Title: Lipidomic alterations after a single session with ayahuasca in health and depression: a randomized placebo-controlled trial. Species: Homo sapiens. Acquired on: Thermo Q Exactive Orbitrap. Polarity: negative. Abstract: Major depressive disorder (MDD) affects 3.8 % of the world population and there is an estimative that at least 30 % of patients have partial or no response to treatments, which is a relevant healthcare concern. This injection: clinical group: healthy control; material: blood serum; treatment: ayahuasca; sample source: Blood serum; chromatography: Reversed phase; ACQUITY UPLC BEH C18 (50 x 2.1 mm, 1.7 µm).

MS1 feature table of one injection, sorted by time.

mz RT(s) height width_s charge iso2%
508.4806 542 2.1e5 12 - -
234.1580 542 2.0e5 13 - -
425.3644 542 1.6e5 8 - -
224.9930 542 1.5e5 52 - -
359.2079 542 1.4e5 8 - -
241.1808 542 1.3e5 5 - -
162.0197 542 1.2e5 14 - -
276.9431 542 9.4e4 4 - -
693.2474 543 3.9e5 41 - -
604.2527 543 3.7e5 31 - -
480.3253 543 3.7e5 23 - -
484.2647 543 3.3e5 41 - -
544.2314 543 3.2e5 9 - -
671.2957 543 3.1e5 14 - -
694.2481 543 2.9e5 8 1 -
840.5764 543 2.6e5 30 - -
446.2606 543 2.3e5 5 - -
180.0667 543 2.2e5 18 - -
839.5741 543 2.1e5 7 - -
621.2081 543 2.0e5 14 - -
285.2075 543 1.8e5 5 - -
466.5769 543 1.8e5 9 - -
241.1446 543 1.8e5 14 - -
127.0400 543 1.5e5 12 - -
473.2823 543 1.5e5 9 - -
625.2864 543 1.4e5 7 - -
932.5718 543 1.4e5 6 - -
227.1291 543 1.2e5 4 - -
548.2982 544 2.4e5 8 - -
387.3296 544 1.9e5 28 - -
548.2588 544 1.9e5 12 - -
522.2385 544 1.7e5 26 - -
158.9889 544 1.5e5 9 - -
280.9743 544 1.4e5 15 - -
157.0506 544 1.4e5 12 - -
197.3094 544 1.1e5 11 - -
602.3103 544 4.1e5 55 - -
582.3772 544 2.4e5 8 - -
717.4628 544 2.1e5 7 - -
509.3153 544 2.0e5 6 - -
229.1078 544 1.4e5 9 - -
826.5976 544 1.4e5 7 - -
794.5683 545 1.6e5 6 - -
255.1238 545 1.5e5 26 - -
364.9858 546 1.7e5 12 - -
141.0921 546 1.6e5 8 - -
301.1657 546 1.2e5 9 - -
466.3445 547 4.2e5 12 - -
216.9914 547 3.8e5 17 - -
187.0976 547 2.4e5 94 - -
741.2963 547 1.9e5 17 - -
287.0448 547 1.5e5 5 - -
361.1867 547 1.4e5 8 - -
255.2430 547 8.6e4 5 - -
465.2440 547 2.7e5 9 - -
586.3339 547 2.5e5 64 - -
686.5685 547 1.7e5 9 - -
156.0050 547 1.6e5 11 - -
112.9824 547 1.5e5 4 - -
341.1963 547 1.5e5 8 - -
595.2763 548 3.3e5 24 - -
588.3069 548 2.1e5 16 - -
391.3159 548 1.8e5 17 - -
112.0016 548 1.8e5 9 - -
173.1183 548 1.7e5 6 - -
194.9281 548 1.4e5 12 - -
495.3179 548 1.4e5 8 - -
466.3373 549 2.4e5 7 - -
371.1709 549 1.9e5 9 - -
300.2627 549 1.5e5 17 - -
149.0607 550 1.2e5 12 - -
200.9451 550 1.9e5 21 - -
434.8610 550 1.8e5 16 - -
354.0139 550 1.7e5 19 - -
333.1555 550 1.5e5 13 - -
285.2077 550 1.3e5 4 - -
259.1188 550 1.3e5 8 - -
186.1136 550 1.3e5 9 - -
358.9459 550 1.3e5 8 - -
311.9019 550 1.0e5 4 - -
336.9514 550 9.9e4 4 - -
775.6128 551 3.2e5 3 - -
621.2988 551 2.7e5 40 - -
465.2536 551 2.5e5 17 - -
803.2622 551 2.0e5 7 - -
211.1340 551 1.8e5 61 - -
562.2891 551 1.7e5 8 - -
369.3010 551 1.4e5 17 - -
126.9050 551 1.4e5 13 - -
178.1238 551 1.4e5 30 - -
816.5762 551 1.3e5 12 - -
694.3032 551 1.2e5 5 - -
137.0275 552 4.1e5 12 - -
399.2386 552 1.5e5 6 - -
365.3425 552 1.4e5 6 - -
641.2618 552 3.5e5 22 - -
381.3738 552 2.9e5 30 - -
840.5756 552 1.8e5 5 - -
403.1966 552 1.5e5 9 - -
227.1289 552 1.5e5 8 - -
